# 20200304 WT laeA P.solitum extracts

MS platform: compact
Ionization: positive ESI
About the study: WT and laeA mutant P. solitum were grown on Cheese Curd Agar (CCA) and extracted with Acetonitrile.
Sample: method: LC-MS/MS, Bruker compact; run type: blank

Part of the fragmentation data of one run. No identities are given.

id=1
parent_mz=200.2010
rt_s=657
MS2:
96.937; 21
101.953; 19
102.092; 21
106.991; 100
112.956; 49
113.964; 39
114.977; 17
115.977; 34
116.979; 55
125.010; 25
128.950; 32
130.962; 28
131.975; 42
135.943; 22
141.970; 19
144.994; 16
150.984; 33
170.912; 15

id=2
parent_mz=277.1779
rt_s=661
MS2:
97.065; 19
97.112; 10
107.083; 11
109.108; 10
111.870; 12
113.963; 12
119.050; 13
121.104; 16
128.959; 11
130.996; 10
131.971; 11
135.080; 12
135.114; 14
146.971; 11
147.043; 100
159.082; 11
177.996; 10
203.111; 10

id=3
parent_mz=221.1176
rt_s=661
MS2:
95.972; 22
97.969; 100
100.933; 6
103.064; 7
113.963; 40
124.968; 6
127.941; 7
128.955; 6
132.048; 6
135.045; 14
136.952; 8
137.923; 9
138.981; 6
141.957; 9
155.937; 6
191.003; 33
191.999; 9
209.009; 17

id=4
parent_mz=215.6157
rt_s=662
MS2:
113.967; 18
116.022; 7
129.975; 7
130.960; 7
131.000; 7
131.929; 100
132.931; 17
133.038; 7
133.926; 44
134.922; 6
135.929; 11
142.993; 7
149.939; 40
150.944; 6
151.936; 19
165.006; 10
170.076; 9
190.159; 6

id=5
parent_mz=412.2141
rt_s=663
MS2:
119.090; 16
154.015; 11
182.037; 13
227.034; 12
228.038; 10
229.054; 10
245.044; 23
323.170; 18
335.171; 28
351.163; 32
352.169; 22
353.177; 100
354.183; 39
367.148; 10
369.172; 20
371.187; 60
372.191; 35
389.202; 16

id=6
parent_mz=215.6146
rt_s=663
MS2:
113.965; 14
120.036; 6
124.068; 7
131.929; 100
133.929; 62
135.927; 17
142.949; 7
149.938; 52
151.933; 8
151.948; 11
153.001; 8
153.936; 9
153.951; 14
161.930; 7
163.968; 9
172.985; 7
213.204; 8
214.012; 7

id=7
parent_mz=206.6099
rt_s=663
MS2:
95.088; 21
97.969; 17
100.968; 12
112.971; 13
113.963; 100
114.962; 12
121.005; 10
126.983; 26
129.002; 10
141.004; 11
145.084; 14
152.999; 24
159.000; 10
163.107; 11
167.001; 20
170.803; 10
171.011; 17
179.020; 10

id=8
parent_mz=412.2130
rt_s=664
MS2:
158.003; 13
227.048; 19
228.043; 18
229.051; 14
245.044; 11
246.056; 18
335.165; 41
336.178; 11
341.178; 13
351.158; 39
352.170; 16
353.177; 100
354.186; 14
369.174; 26
370.189; 17
371.191; 74
372.190; 38
389.209; 18

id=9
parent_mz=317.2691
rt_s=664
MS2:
95.084; 100
96.092; 31
97.101; 34
105.073; 22
107.087; 26
109.100; 62
111.116; 17
119.084; 21
121.099; 25
123.116; 33
133.100; 22
147.118; 31
151.148; 13
161.134; 18
189.163; 14
190.843; 14
226.047; 13
226.851; 26

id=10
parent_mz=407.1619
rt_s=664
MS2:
140.997; 16
201.023; 14
227.037; 29
234.064; 15
245.054; 16
333.164; 18
335.177; 17
336.177; 17
351.163; 58
352.174; 22
353.184; 95
369.173; 28
370.163; 15
370.198; 25
371.191; 100
372.199; 17
385.198; 23
389.191; 24

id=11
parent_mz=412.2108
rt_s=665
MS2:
155.011; 15
182.041; 16
183.048; 14
225.060; 15
228.038; 26
229.052; 16
245.044; 29
333.149; 17
335.168; 40
351.169; 65
352.189; 19
353.178; 80
354.179; 29
369.178; 31
370.185; 14
371.187; 100
372.183; 31
385.194; 17

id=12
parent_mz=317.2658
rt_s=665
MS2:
95.085; 100
97.101; 48
99.938; 16
107.085; 17
109.101; 59
121.099; 43
124.121; 24
133.098; 15
141.129; 15
151.982; 14
153.126; 30
161.127; 28
191.839; 17
208.849; 16
215.971; 15
220.810; 14
227.059; 15
236.836; 23

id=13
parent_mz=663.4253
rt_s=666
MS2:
127.112; 9
172.033; 7
182.051; 6
298.093; 6
335.196; 8
368.155; 8
370.153; 8
371.179; 8
422.061; 8
430.888; 7
432.694; 6
447.040; 8
449.351; 9
471.301; 7
478.518; 7
536.690; 6
546.137; 6
663.434; 100

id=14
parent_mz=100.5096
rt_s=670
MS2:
96.006; 91
97.955; 100
98.962; 96

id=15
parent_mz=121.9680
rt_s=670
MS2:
95.049; 9
97.957; 10
99.948; 100
100.941; 8
101.951; 6
104.967; 7
107.077; 9
107.949; 6
109.944; 44
110.912; 6
110.942; 7
117.958; 5
120.053; 6

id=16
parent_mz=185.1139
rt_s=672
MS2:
97.969; 100
98.965; 6
98.988; 3
100.932; 7
101.951; 5
113.963; 26
115.976; 5
116.972; 25
117.978; 6
118.941; 17
118.965; 10
119.967; 3
126.968; 19
127.978; 6
128.938; 14
130.939; 2
131.970; 5
136.952; 5

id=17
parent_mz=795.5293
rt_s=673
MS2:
114.090; 5
116.984; 6
117.089; 7
332.216; 6
363.785; 5
429.125; 6
501.468; 5
557.425; 5
573.613; 5
579.779; 7
606.317; 5
607.299; 5
613.223; 5
637.729; 5
662.432; 9
666.661; 5
692.207; 7
795.533; 100

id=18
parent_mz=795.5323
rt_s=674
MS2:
115.961; 4
131.071; 4
141.955; 4
180.067; 4
262.043; 4
318.792; 6
337.213; 4
392.188; 4
432.493; 5
491.934; 4
541.479; 6
587.757; 4
638.619; 4
642.013; 4
663.010; 5
682.497; 4
717.947; 5
795.544; 100

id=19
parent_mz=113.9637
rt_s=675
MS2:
96.081; 25
98.005; 77
98.959; 31
99.006; 32
100.959; 100
101.948; 19
103.952; 70
104.939; 23
104.967; 25
108.933; 30
109.935; 31

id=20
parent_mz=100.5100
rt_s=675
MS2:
98.959; 100

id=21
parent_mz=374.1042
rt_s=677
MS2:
132.102; 13
132.965; 10
164.959; 20
164.980; 18
166.984; 15
175.963; 13
176.986; 16
180.988; 18
193.981; 14
194.972; 100
195.979; 20
204.965; 15
266.898; 11
282.045; 11
283.885; 11
292.886; 13
300.145; 11
332.891; 14

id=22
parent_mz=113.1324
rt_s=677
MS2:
94.949; 15
97.005; 35
97.959; 30
98.008; 42
98.960; 69
99.008; 18
99.954; 18
100.959; 82
101.950; 34
102.947; 36
103.945; 100
104.940; 25
105.948; 23
106.974; 33
107.943; 18
109.944; 27

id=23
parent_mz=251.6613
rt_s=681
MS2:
95.084; 31
97.968; 13
105.032; 13
110.072; 10
111.968; 15
115.960; 100
116.958; 16
128.985; 12
131.969; 11
133.965; 19
171.100; 10
187.091; 16
190.929; 11
198.137; 12
208.103; 44
216.117; 22
233.103; 13
248.128; 13

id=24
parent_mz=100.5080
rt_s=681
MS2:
95.951; 100
95.976; 40
96.009; 61
98.958; 56

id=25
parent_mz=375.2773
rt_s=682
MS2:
95.087; 32
98.108; 14
109.099; 17
115.960; 22
133.101; 12
150.114; 21
162.999; 12
179.177; 11
218.877; 16
236.886; 15
252.261; 25
263.247; 20
280.263; 100
281.273; 12
297.295; 12
300.058; 14
316.247; 17
373.247; 16

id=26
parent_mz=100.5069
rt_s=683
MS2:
95.047; 26
98.006; 35
98.962; 100
98.984; 30

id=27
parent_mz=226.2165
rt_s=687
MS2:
95.086; 33
97.103; 22
97.968; 100
100.078; 11
113.963; 33
114.088; 11
114.966; 21
114.983; 12
116.970; 52
117.980; 21
118.943; 23
118.964; 20
119.980; 11
126.965; 67
127.971; 18
128.935; 12
141.958; 21
209.012; 11

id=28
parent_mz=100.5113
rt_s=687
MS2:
98.988; 100

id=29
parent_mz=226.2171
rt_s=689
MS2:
95.084; 26
96.938; 10
97.097; 16
97.969; 100
98.966; 10
99.971; 18
100.933; 20
101.951; 12
113.962; 27
116.975; 33
117.976; 30
118.941; 14
118.967; 17
126.972; 41
128.948; 16
136.955; 12
141.955; 15
166.982; 18

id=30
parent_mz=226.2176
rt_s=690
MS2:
97.969; 100
98.970; 15
99.968; 14
100.932; 16
100.966; 15
101.058; 13
105.937; 13
113.964; 46
114.969; 18
115.965; 21
116.971; 58
117.980; 23
118.944; 24
118.969; 17
126.966; 43
127.974; 34
128.947; 16
128.973; 17

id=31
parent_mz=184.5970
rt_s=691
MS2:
96.938; 4
97.969; 100
98.959; 5
98.981; 4
100.931; 16
100.948; 4
113.963; 24
115.978; 4
116.972; 23
118.941; 15
118.966; 6
126.967; 17
127.975; 5
128.940; 14
128.964; 5
131.975; 4
136.953; 2
150.989; 3

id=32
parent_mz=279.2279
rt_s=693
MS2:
95.085; 63
97.105; 22
97.967; 10
98.094; 13
105.069; 11
109.101; 36
113.963; 20
125.099; 13
132.957; 10
133.105; 10
137.097; 11
149.021; 100
154.988; 13
161.095; 10
164.924; 10
201.002; 11
201.044; 9
263.146; 9

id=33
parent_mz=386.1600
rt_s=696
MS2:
95.089; 16
102.057; 14
116.071; 100
117.074; 9
141.001; 12
170.026; 10
174.017; 9
196.045; 12
202.875; 10
223.083; 11
244.988; 9
252.074; 11
270.080; 10
326.304; 63
327.302; 18
350.180; 16
368.184; 22
386.159; 23

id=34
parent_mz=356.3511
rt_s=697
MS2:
102.089; 12
106.087; 24
128.053; 8
131.931; 26
135.082; 9
138.094; 10
146.976; 9
170.036; 9
191.854; 8
211.856; 9
221.029; 8
255.886; 10
276.259; 8
281.911; 9
296.038; 8
338.341; 20
339.344; 16
356.349; 100

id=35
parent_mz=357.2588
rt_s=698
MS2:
102.091; 18
106.088; 21
115.979; 12
117.052; 12
131.925; 15
154.018; 11
156.981; 15
165.938; 13
178.998; 13
196.942; 13
208.963; 12
219.162; 12
260.127; 17
279.068; 12
312.340; 18
338.349; 31
339.342; 15
357.261; 100

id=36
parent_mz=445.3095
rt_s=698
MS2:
121.101; 5
129.987; 5
171.004; 7
185.126; 7
207.032; 6
223.059; 6
223.985; 6
225.046; 18
266.887; 5
284.914; 5
298.962; 5
336.801; 6
341.009; 6
360.024; 11
364.317; 6
382.336; 7
402.754; 6
445.316; 100

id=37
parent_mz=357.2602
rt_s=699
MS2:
102.091; 62
105.030; 91
109.104; 57
113.965; 89
128.971; 59
131.937; 100
141.968; 58
149.018; 75
161.128; 66
163.078; 55
172.876; 60
173.074; 57
195.001; 58
202.049; 57
237.957; 65
314.094; 62
326.113; 55
338.340; 95

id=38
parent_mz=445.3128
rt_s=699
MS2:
135.116; 9
149.042; 9
173.067; 7
185.118; 9
207.043; 7
223.063; 10
223.180; 8
225.041; 16
229.890; 7
238.986; 7
241.987; 8
245.132; 8
260.817; 8
290.800; 9
291.083; 7
360.026; 11
427.304; 9
445.312; 100

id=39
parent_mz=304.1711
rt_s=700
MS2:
108.045; 36
109.053; 30
119.082; 25
119.098; 9
129.005; 8
129.878; 15
131.927; 10
153.963; 8
155.876; 8
165.984; 8
180.863; 9
194.976; 10
196.114; 100
197.112; 24
276.800; 9
288.133; 9
289.145; 9
304.173; 76

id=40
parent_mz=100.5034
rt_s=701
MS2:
97.932; 22
98.007; 50
98.941; 22
98.963; 100

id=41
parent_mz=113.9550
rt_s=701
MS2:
94.944; 52
98.006; 28
98.962; 35
99.951; 48
100.957; 82
102.953; 100
103.945; 42
104.939; 25
104.959; 33
105.943; 44
106.942; 38
107.937; 28
109.952; 39
113.955; 53

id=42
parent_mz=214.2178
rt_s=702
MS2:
97.973; 6
108.915; 12
113.966; 7
116.965; 7
120.906; 7
122.928; 7
131.929; 100
132.930; 12
133.930; 24
140.995; 7
141.993; 8
149.939; 42
149.960; 12
150.937; 8
151.942; 10
153.002; 8
156.999; 8
163.954; 6

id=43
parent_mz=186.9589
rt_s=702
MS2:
95.950; 9
97.967; 18
98.958; 21
99.967; 14
100.935; 20
102.935; 8
102.952; 11
113.961; 15
116.972; 100
117.980; 12
118.942; 20
118.967; 46
126.968; 43
127.976; 22
128.942; 22
128.963; 29
129.972; 14
131.963; 10

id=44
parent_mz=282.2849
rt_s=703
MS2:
95.086; 100
97.065; 20
97.103; 16
100.075; 12
105.070; 30
108.960; 12
110.104; 14
111.080; 15
113.963; 13
114.090; 14
118.969; 9
119.086; 11
121.099; 11
133.102; 12
135.116; 16
149.022; 14
156.995; 13
183.005; 12

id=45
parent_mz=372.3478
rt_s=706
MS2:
95.087; 100
97.066; 52
97.100; 52
107.086; 19
109.101; 38
111.116; 26
113.969; 21
114.092; 22
115.109; 20
119.083; 22
123.116; 30
135.123; 25
218.864; 19
218.881; 20
266.993; 36
285.034; 21
297.074; 20
325.340; 21

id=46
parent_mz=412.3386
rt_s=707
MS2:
102.053; 11
116.071; 100
119.090; 9
162.074; 11
169.089; 7
176.982; 9
181.017; 8
182.040; 7
195.028; 8
209.064; 13
237.849; 8
278.346; 8
306.077; 8
352.320; 94
352.390; 15
353.332; 38
377.914; 8
412.343; 28

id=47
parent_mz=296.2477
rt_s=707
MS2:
95.086; 100
97.104; 27
105.037; 18
105.068; 29
107.086; 64
109.101; 41
111.084; 26
115.969; 26
117.096; 19
119.955; 17
121.102; 44
135.114; 47
136.121; 18
149.132; 18
153.129; 41
183.135; 25
194.946; 18
265.010; 17

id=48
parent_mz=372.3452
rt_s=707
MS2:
95.086; 100
97.101; 46
98.108; 22
100.075; 23
107.084; 23
109.063; 20
109.100; 61
111.081; 27
111.120; 39
119.085; 23
121.100; 27
133.103; 28
147.116; 38
149.025; 25
151.114; 26
161.135; 22
167.147; 21
267.001; 28

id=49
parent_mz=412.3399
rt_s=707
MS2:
102.052; 14
116.069; 75
119.085; 14
143.984; 12
167.159; 12
181.025; 13
186.871; 13
202.964; 11
213.086; 13
257.958; 13
281.330; 16
302.218; 12
321.334; 11
352.330; 100
353.319; 48
372.157; 14
387.754; 12
412.343; 26

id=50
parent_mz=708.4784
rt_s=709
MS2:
121.065; 14
131.072; 10
133.085; 100
165.087; 20
167.104; 9
177.115; 18
207.102; 13
209.120; 9
221.143; 14
233.187; 31
233.208; 14
259.201; 11
277.217; 60
278.217; 22
290.097; 15
424.145; 9
604.604; 9
704.539; 9

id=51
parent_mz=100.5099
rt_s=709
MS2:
95.952; 100
97.952; 75
98.941; 67

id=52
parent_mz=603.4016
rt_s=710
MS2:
121.067; 49
133.085; 71
147.091; 19
165.092; 52
177.135; 16
191.156; 17
229.149; 15
233.187; 100
234.199; 28
259.212; 17
277.221; 53
278.248; 17
318.805; 17
319.271; 17
358.153; 15
359.268; 17
370.177; 17
464.534; 15

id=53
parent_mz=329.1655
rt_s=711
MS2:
97.097; 18
107.086; 21
119.085; 37
190.870; 19
201.869; 31
202.870; 38
205.012; 21
208.882; 20
218.873; 19
236.870; 25
245.875; 24
246.860; 79
264.870; 100
281.883; 18
282.882; 21
312.327; 19
312.368; 20
327.238; 20

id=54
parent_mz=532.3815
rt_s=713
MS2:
121.064; 51
122.070; 6
133.086; 100
134.089; 6
147.080; 17
149.093; 7
165.092; 49
166.094; 5
167.107; 8
177.113; 24
209.118; 28
233.190; 69
234.194; 16
259.203; 7
277.217; 77
278.216; 27
315.175; 8
403.233; 10

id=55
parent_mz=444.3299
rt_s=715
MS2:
121.063; 100
121.098; 7
122.073; 9
133.083; 31
134.087; 6
147.078; 13
149.099; 8
163.073; 8
165.090; 47
166.094; 11
177.109; 8
177.128; 6
185.115; 6
209.113; 16
233.189; 67
234.192; 9
277.216; 16
315.176; 11

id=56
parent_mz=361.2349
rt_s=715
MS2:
105.035; 62
106.041; 9
111.041; 7
122.989; 7
146.970; 9
161.084; 8
163.074; 42
167.109; 9
191.020; 8
199.091; 8
209.909; 6
214.891; 7
219.015; 7
222.997; 7
237.971; 7
247.109; 7
341.171; 7
361.237; 100

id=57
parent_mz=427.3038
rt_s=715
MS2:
107.087; 14
121.066; 100
121.100; 13
122.069; 15
133.088; 30
139.111; 28
140.126; 10
147.077; 10
149.023; 16
165.094; 17
185.117; 30
203.129; 20
233.190; 45
309.273; 12
311.285; 16
349.141; 12
386.171; 15
388.153; 11

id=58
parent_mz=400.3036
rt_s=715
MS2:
95.082; 12
115.962; 12
121.064; 100
132.102; 11
133.088; 36
165.093; 39
176.001; 14
203.058; 11
212.910; 13
227.119; 12
233.195; 34
272.814; 12
273.016; 13
277.219; 16
283.260; 40
284.264; 12
339.215; 15
358.412; 11

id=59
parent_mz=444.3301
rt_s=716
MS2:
105.033; 17
117.087; 13
121.065; 100
122.064; 16
133.085; 76
147.076; 38
149.098; 15
163.074; 21
165.089; 68
189.020; 17
209.114; 29
210.113; 22
233.189; 68
271.160; 13
277.219; 40
315.184; 17
316.177; 16
317.155; 14

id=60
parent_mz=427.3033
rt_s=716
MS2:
111.116; 17
121.066; 100
121.098; 43
133.086; 21
135.085; 29
139.112; 35
165.089; 21
185.113; 51
186.113; 20
203.133; 19
233.188; 31
234.188; 26
277.212; 24
296.942; 18
309.289; 21
311.288; 40
368.195; 17
386.158; 17

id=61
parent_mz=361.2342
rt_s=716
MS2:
95.049; 9
98.095; 9
105.034; 100
106.037; 10
113.967; 15
139.985; 9
140.976; 13
149.044; 13
151.947; 9
163.069; 34
163.088; 16
203.070; 10
232.062; 9
237.830; 12
258.890; 11
282.917; 10
358.380; 9
361.240; 61

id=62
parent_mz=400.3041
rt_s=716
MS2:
95.088; 23
105.041; 23
121.065; 100
133.089; 27
133.927; 20
149.021; 15
159.122; 15
165.094; 51
191.041; 14
233.190; 38
240.864; 20
277.206; 16
283.039; 15
283.261; 83
296.171; 14
310.304; 21
311.284; 21
371.791; 18

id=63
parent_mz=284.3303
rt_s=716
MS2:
95.094; 8
97.974; 9
100.079; 9
103.013; 9
107.084; 20
120.087; 10
130.979; 18
135.077; 14
143.965; 11
154.003; 10
155.043; 11
159.131; 9
166.974; 9
175.017; 10
190.901; 13
201.014; 9
209.024; 10
284.334; 100

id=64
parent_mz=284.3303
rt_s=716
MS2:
95.087; 39
97.062; 30
111.081; 11
113.958; 14
116.002; 9
118.960; 10
121.100; 18
135.025; 15
135.121; 10
141.000; 15
142.978; 11
158.001; 12
193.017; 13
197.021; 10
198.221; 13
226.888; 10
235.059; 17
284.332; 100

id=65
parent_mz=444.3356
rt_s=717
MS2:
105.034; 45
108.084; 11
121.064; 100
122.066; 14
133.088; 39
147.078; 17
149.103; 11
163.073; 23
165.093; 34
166.092; 10
185.121; 12
209.116; 17
233.190; 43
253.018; 17
277.232; 11
291.294; 12
310.303; 13
315.171; 12

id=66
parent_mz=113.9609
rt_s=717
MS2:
95.033; 23
95.951; 13
96.010; 24
99.950; 45
100.949; 30
101.953; 12
102.946; 47
103.947; 100
104.945; 34
107.944; 18
109.962; 11

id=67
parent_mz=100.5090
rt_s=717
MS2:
96.007; 100
96.958; 73
98.941; 71

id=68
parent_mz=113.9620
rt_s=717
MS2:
96.008; 23
97.008; 9
98.006; 100
98.955; 3
98.972; 4
99.005; 31
99.953; 4
100.014; 8
100.873; 5
100.955; 26
101.002; 6
103.955; 4
104.953; 4
105.014; 22
106.013; 13
107.013; 13
107.940; 4
113.963; 4

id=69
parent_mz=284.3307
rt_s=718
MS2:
95.085; 20
96.084; 10
97.101; 14
107.085; 14
108.087; 8
117.097; 7
128.963; 7
135.085; 13
150.983; 7
156.989; 7
164.966; 9
171.187; 7
174.937; 8
205.011; 9
209.166; 7
212.838; 9
249.034; 14
284.330; 100

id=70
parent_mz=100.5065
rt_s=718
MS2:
95.966; 49
97.932; 100
97.955; 61
98.942; 49
98.961; 63

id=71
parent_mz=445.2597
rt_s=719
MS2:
108.094; 22
121.064; 54
133.089; 24
163.073; 17
165.095; 33
171.009; 19
185.117; 43
207.033; 22
233.191; 54
277.210; 30
301.143; 29
315.192; 20
333.132; 61
334.202; 19
341.010; 18
359.024; 20
369.349; 17
445.253; 100

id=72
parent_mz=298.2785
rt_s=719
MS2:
95.086; 100
96.086; 16
97.059; 27
97.099; 27
105.071; 18
107.086; 44
109.101; 50
117.957; 19
119.083; 21
121.101; 50
123.116; 14
135.114; 40
159.110; 18
163.110; 18
169.117; 14
173.871; 17
282.277; 15
283.026; 37

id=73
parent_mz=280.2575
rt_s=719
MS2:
95.082; 39
97.060; 12
97.101; 12
105.071; 17
107.086; 25
109.098; 48
111.079; 17
114.090; 16
118.948; 12
121.099; 13
129.983; 13
133.102; 15
149.023; 100
151.146; 13
164.919; 14
169.998; 13
208.883; 12
239.034; 12

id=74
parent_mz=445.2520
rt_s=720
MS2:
105.035; 36
121.063; 16
147.070; 14
149.031; 16
149.046; 20
163.070; 19
185.116; 52
189.012; 36
233.192; 17
301.158; 19
333.129; 51
334.132; 34
334.162; 14
336.799; 15
360.034; 14
399.139; 16
443.234; 21
445.253; 100
